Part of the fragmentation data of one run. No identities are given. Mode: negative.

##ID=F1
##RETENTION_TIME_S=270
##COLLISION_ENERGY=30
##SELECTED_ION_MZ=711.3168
     Mass        RA
  431.175       100

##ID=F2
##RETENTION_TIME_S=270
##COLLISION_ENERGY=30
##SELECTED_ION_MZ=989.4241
     Mass        RA
  989.448       100
  989.408        25

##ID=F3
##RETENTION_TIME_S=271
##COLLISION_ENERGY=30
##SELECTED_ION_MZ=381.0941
     Mass        RA
  217.005       100
  260.958        91
  260.975        55
  173.012        30
  149.108        21
   59.016        17

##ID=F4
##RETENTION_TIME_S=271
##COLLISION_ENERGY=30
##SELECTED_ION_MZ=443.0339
     Mass        RA
  301.020       100
  301.031        71
  159.010        62
  218.012        24
  216.998        24
  217.008        18

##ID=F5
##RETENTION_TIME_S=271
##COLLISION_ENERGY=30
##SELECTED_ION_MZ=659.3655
     Mass        RA
   61.988       100
  596.374        62

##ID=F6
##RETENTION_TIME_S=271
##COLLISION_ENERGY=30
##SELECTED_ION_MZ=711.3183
     Mass        RA
  711.308       100
  552.255        40
  596.258        40
  552.293        15

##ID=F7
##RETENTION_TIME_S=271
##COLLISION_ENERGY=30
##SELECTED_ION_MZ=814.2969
     Mass        RA
  814.309       100
  538.269        12
  811.702         4
  704.342         3

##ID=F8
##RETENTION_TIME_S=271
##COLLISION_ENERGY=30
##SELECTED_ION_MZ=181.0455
     Mass        RA
   59.017       100

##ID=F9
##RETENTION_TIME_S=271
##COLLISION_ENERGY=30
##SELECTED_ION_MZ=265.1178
     Mass        RA
   96.958       100
   59.014        16
   79.958         6
  164.038         4

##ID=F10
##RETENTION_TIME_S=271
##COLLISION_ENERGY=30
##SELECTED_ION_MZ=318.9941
     Mass        RA
  161.014       100
   59.014        83
  258.959        32

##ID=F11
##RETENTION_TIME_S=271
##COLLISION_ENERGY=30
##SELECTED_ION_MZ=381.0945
     Mass        RA
  216.997       100
  260.959        77
  149.106        58
  291.064        14

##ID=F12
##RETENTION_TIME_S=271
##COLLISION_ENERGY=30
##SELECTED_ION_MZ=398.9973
     Mass        RA
  316.997       100
  159.013        28
  217.000        25
   59.013        22
  114.059         6

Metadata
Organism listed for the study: Galaxea fascicularis, Clavularia inflata
MS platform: ABI Sciex 6600 TripleTOF
Treatment: control (27 °C)
Time: 72 h
Material: whole coral holobiont
Method: HILIC, negative mode
Run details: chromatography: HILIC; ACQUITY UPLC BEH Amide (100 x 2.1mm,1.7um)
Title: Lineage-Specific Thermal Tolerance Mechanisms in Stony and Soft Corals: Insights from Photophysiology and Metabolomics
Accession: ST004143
